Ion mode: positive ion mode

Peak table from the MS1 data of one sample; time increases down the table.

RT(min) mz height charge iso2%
2.62 419.506 5.6e3 - -
2.62 389.730 5.6e3 - -
2.62 406.676 5.2e3 - -
2.62 397.892 2.6e4 - -
2.62 608.313 2.4e4 2 -
2.62 609.278 2.1e4 2 -
2.62 516.775 1.5e4 2 -
2.62 597.324 1.4e4 2 -
2.62 594.314 1.2e4 2 -
2.62 525.811 5.8e3 2 -
2.62 314.604 5.8e3 - -
2.62 628.257 5.1e3 - -
2.63 475.993 2.5e4 2 -
2.63 677.800 2.0e4 2 -
2.63 586.328 2.0e4 2 -
2.63 357.505 5.8e3 3 -
2.63 298.669 5.8e3 - -
2.63 587.834 5.5e3 - -
2.63 617.317 2.9e4 3 -
2.63 475.987 2.5e4 2 -
2.63 634.315 2.2e4 3 -
2.63 500.598 1.8e4 3 -
2.63 485.729 8.6e3 - -
2.63 593.068 8.1e3 - -
2.63 485.477 7.8e3 - -
2.63 587.584 7.7e3 - -
2.63 925.460 7.1e3 - -
2.63 790.075 7.0e3 3 -
2.63 472.977 6.4e3 - -
2.63 404.740 6.2e3 - -
2.63 629.970 5.2e3 - -
2.64 744.374 3.2e4 2 -
2.64 755.364 3.2e4 2 -
2.64 496.585 2.8e4 3 -
2.64 626.332 2.7e4 2 -
2.64 363.959 2.5e4 - -
2.64 358.948 1.8e4 2 -
2.64 512.771 1.8e4 - -
2.64 417.893 1.7e4 3 -
2.64 420.229 1.4e4 2 -
2.64 372.692 1.4e4 - -
2.64 677.640 1.3e4 - -
2.64 342.183 1.2e4 3 -
2.64 372.944 1.1e4 - -
2.64 426.269 1.1e4 - -
2.64 677.354 1.0e4 - -
2.64 800.861 9.6e3 2 -
2.64 763.348 9.2e3 2 -
2.64 504.254 8.1e3 2 -
2.64 790.240 8.0e3 3 -
2.64 450.920 7.7e3 - -
2.64 246.170 7.1e3 - -
2.64 750.395 7.0e3 2 -
2.64 590.812 6.5e3 - -
2.64 482.733 6.5e3 - -
2.64 327.202 6.2e3 - -
2.64 592.811 6.1e3 - -
2.64 496.755 6.0e3 - -
2.64 470.278 5.5e3 - -
2.64 384.712 5.5e3 - -
2.64 747.379 3.2e4 2 -
2.64 497.742 3.1e4 - -
2.64 497.488 2.9e4 2 -
2.64 391.405 2.7e4 - -
2.64 398.392 2.6e4 - -
2.64 398.194 2.4e4 - -
2.64 451.483 2.2e4 - -
2.64 477.748 2.1e4 - -
2.64 361.192 1.8e4 - -
2.64 797.853 1.6e4 2 -
2.64 766.355 1.5e4 2 -
2.64 398.594 1.4e4 - -
2.64 662.978 1.3e4 3 -
2.64 511.246 1.2e4 - -
2.64 451.735 1.1e4 - -
2.64 326.343 1.1e4 - -
2.64 507.228 7.9e3 - -
2.64 765.855 7.6e3 - -
2.64 421.755 7.5e3 2 -
2.64 509.236 7.4e3 - -
2.64 506.977 7.1e3 2 -
2.64 974.985 6.5e3 2 -
2.64 675.628 5.5e3 - -
2.64 414.196 5.3e3 - -
2.65 326.179 3.2e4 - -
2.65 361.392 1.8e4 - -
2.65 562.618 1.7e4 3 -
2.65 361.589 9.8e3 - -
2.65 498.237 8.7e3 - -
2.65 398.798 7.0e3 - -
2.65 332.216 6.9e3 - -
2.65 493.499 5.6e3 2 -
2.65 391.945 5.3e3 - -
2.65 538.946 1.0e4 - -
2.65 403.255 1.0e4 - -
2.65 433.222 8.9e3 - -
2.65 404.550 8.4e3 - -
2.65 606.319 8.3e3 2 -
2.66 371.226 1.6e4 - -
2.66 593.909 7.9e3 - -
